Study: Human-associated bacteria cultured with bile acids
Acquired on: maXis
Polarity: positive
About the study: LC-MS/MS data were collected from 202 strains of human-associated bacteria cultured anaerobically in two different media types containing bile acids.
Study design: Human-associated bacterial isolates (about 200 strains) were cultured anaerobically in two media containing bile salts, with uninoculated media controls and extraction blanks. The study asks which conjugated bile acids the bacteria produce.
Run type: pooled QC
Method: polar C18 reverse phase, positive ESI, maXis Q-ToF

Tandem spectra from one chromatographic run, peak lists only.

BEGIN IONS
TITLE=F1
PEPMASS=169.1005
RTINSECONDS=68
156.986 5
147.003 6
144.940 10
144.051 11
118.919 7
118.053 7
116.965 8
115.054 11
102.972 10
98.955 8
97.011 7
90.977 10
86.957 7
86.010 5
85.965 13
84.961 100
84.046 11
82.935 10
78.997 8
END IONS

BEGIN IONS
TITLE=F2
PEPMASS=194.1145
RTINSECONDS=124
194.111 7
150.934 7
137.897 4
136.941 9
136.047 11
135.045 100
121.009 6
116.929 9
108.054 11
107.050 78
103.980 11
100.929 10
98.999 7
90.903 8
76.930 6
END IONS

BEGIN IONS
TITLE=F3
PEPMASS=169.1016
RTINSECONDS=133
163.028 7
127.000 8
118.941 11
112.955 8
109.069 9
95.087 7
93.060 7
87.940 9
84.961 100
83.985 8
END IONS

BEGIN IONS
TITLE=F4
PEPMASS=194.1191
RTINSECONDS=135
136.050 12
135.045 70
107.050 100
END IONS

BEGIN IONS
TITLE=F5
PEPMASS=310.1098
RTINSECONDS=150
310.108 86
289.209 11
288.927 13
282.077 48
270.986 8
266.908 8
262.947 8
260.904 11
260.868 13
252.904 10
243.893 13
238.088 100
229.882 10
228.118 8
214.896 9
210.058 17
206.931 8
179.049 12
177.017 10
165.050 11
84.961 17
84.082 15
END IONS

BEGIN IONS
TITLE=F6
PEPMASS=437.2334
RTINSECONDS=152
437.239 100
401.837 9
384.883 9
369.936 8
354.936 8
328.909 8
313.207 11
304.855 10
254.075 9
240.032 8
239.154 9
227.931 9
223.868 8
207.123 10
185.997 10
164.929 9
161.106 10
147.960 15
142.034 10
136.077 20
131.003 9
129.102 11
END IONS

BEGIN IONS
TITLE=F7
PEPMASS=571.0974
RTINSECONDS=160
303.073 5
302.076 16
301.074 100
293.015 16
END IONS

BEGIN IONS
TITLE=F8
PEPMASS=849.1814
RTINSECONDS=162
303.071 5
302.075 11
301.075 100
293.013 11
END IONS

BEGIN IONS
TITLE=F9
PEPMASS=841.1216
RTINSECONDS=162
761.916 4
605.074 5
589.112 5
460.507 4
303.076 8
302.074 11
301.075 100
293.014 36
279.093 38
END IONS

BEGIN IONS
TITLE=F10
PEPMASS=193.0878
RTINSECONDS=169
191.122 5
172.892 7
170.016 8
168.984 7
167.922 6
148.110 5
136.047 5
135.046 100
131.076 7
124.007 6
120.096 8
116.998 5
109.943 7
107.050 35
84.957 7
END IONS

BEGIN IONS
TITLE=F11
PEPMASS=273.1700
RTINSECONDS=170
273.169 19
229.052 5
227.062 5
216.962 4
200.031 5
186.994 4
174.900 4
166.987 4
162.924 6
160.036 5
158.020 6
157.019 5
156.012 20
140.022 4
117.040 5
116.027 7
111.067 5
110.060 5
108.046 100
93.052 8
92.051 56
84.963 4
END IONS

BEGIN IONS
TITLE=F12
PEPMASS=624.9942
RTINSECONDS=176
623.034 17
622.029 100
540.007 12
477.987 5
END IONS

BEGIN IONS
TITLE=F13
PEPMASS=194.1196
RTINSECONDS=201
192.115 6
167.062 5
163.964 10
153.067 5
153.001 5
139.129 5
136.048 7
135.044 100
124.995 7
124.115 5
124.007 9
107.050 57
105.042 7
98.060 14
92.058 7
81.964 8
78.042 7
END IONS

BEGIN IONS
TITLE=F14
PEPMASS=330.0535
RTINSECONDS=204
328.084 34
319.095 31
311.074 60
301.090 34
296.156 31
293.069 44
291.983 33
286.880 32
286.028 41
285.981 36
284.076 32
264.968 29
261.066 36
258.151 33
245.103 40
238.075 39
213.114 39
184.139 43
180.013 29
156.080 100
156.006 30
108.043 48
END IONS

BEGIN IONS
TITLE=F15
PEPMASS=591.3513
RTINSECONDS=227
279.195 16
278.192 100
234.136 7
233.135 21
105.070 5
91.054 4
END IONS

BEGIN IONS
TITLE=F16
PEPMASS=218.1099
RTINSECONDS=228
218.108 49
215.085 14
210.897 5
204.087 16
203.086 100
202.079 31
191.087 6
163.994 4
158.062 5
157.077 6
156.983 5
141.072 4
130.999 5
119.089 5
88.955 6
87.068 8
84.962 10
END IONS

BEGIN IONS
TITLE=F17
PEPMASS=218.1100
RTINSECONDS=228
218.110 42
203.085 100
202.080 58
202.047 6
201.880 5
176.989 5
176.938 6
174.011 5
172.974 5
154.065 8
140.949 5
136.954 7
133.019 8
131.004 7
120.999 6
105.001 7
102.980 5
85.078 7
84.961 11
END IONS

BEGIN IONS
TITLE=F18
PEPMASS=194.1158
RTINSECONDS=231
192.096 5
170.865 4
149.961 4
141.140 4
137.146 5
136.057 4
135.045 100
134.945 5
130.046 7
115.055 4
107.051 20
84.961 7
END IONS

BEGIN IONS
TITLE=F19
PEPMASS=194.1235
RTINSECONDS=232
194.120 13
192.089 5
154.976 7
147.015 5
141.970 6
137.133 5
136.967 5
136.075 5
136.044 6
135.045 100
116.058 6
115.057 5
107.048 36
END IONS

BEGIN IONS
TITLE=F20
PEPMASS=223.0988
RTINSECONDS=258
210.897 11
188.962 11
181.010 11
179.145 11
178.978 9
153.105 11
149.024 100
148.991 7
147.034 12
137.963 10
137.052 9
134.015 13
121.032 15
116.939 13
103.058 12
101.950 11
END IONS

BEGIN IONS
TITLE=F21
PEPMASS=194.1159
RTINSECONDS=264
194.119 5
163.111 5
162.080 6
162.064 6
137.923 6
136.999 7
136.050 6
135.045 100
117.074 8
108.051 7
107.051 54
106.072 5
105.070 12
105.046 8
84.960 7
77.039 5
END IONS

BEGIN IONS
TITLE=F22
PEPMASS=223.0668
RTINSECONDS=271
211.006 19
210.013 23
209.018 91
208.032 12
207.032 100
201.929 17
193.923 13
191.094 12
191.006 30
180.985 20
176.982 12
174.928 18
170.964 12
158.929 20
149.042 13
148.112 14
137.007 15
135.044 15
133.013 12
114.958 18
98.987 16
84.962 27
END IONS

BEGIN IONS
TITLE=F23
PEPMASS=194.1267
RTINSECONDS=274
192.092 7
187.077 7
164.078 7
152.200 4
150.055 13
136.939 8
136.049 22
135.044 100
134.876 6
132.928 7
126.970 11
124.087 8
118.914 9
108.053 25
107.050 25
97.991 9
84.937 6
81.072 7
END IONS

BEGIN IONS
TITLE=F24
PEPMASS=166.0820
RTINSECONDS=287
162.959 5
159.983 8
140.953 7
124.085 10
121.868 4
120.082 44
104.058 8
84.961 100
END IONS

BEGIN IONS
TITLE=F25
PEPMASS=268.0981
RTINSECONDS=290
268.099 100
258.077 3
254.046 2
240.109 3
224.081 3
216.912 3
213.109 6
212.106 39
188.031 2
185.114 2
184.114 43
184.030 2
174.992 2
168.082 2
156.086 2
153.872 2
151.015 2
122.099 3
85.015 2
83.048 2
END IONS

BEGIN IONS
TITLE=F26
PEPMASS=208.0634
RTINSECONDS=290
196.028 25
193.963 41
192.100 24
192.002 29
188.930 19
186.969 39
183.151 53
168.951 37
167.914 32
155.008 46
124.104 32
114.091 30
102.971 40
84.960 100
END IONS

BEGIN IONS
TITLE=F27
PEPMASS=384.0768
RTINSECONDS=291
384.078 66
346.103 38
335.105 25
334.101 87
329.109 16
328.087 80
324.105 14
323.157 14
322.104 100
316.087 78
310.074 89
298.079 41
294.101 35
292.021 15
281.069 32
280.066 30
274.075 29
268.095 57
256.070 17
240.057 14
172.076 17
128.955 26
END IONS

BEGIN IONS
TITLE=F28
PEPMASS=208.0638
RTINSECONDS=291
203.030 60
202.987 77
176.978 76
165.981 42
162.067 56
151.090 66
148.057 68
147.984 100
131.003 58
127.969 60
114.918 71
84.960 63
80.949 44
END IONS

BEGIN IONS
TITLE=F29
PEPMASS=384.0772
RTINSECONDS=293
384.078 48
364.105 22
346.098 48
334.100 45
333.150 9
329.087 13
328.089 18
323.109 18
322.107 100
320.887 9
317.093 12
316.091 28
314.890 8
310.074 26
298.080 8
281.073 8
280.065 11
279.862 7
268.094 15
229.980 12
212.876 10
153.017 10
END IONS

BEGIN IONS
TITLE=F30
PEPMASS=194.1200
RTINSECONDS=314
194.117 11
147.026 6
135.076 4
135.045 100
132.047 6
110.062 5
108.056 6
107.051 59
101.938 6
97.990 4
END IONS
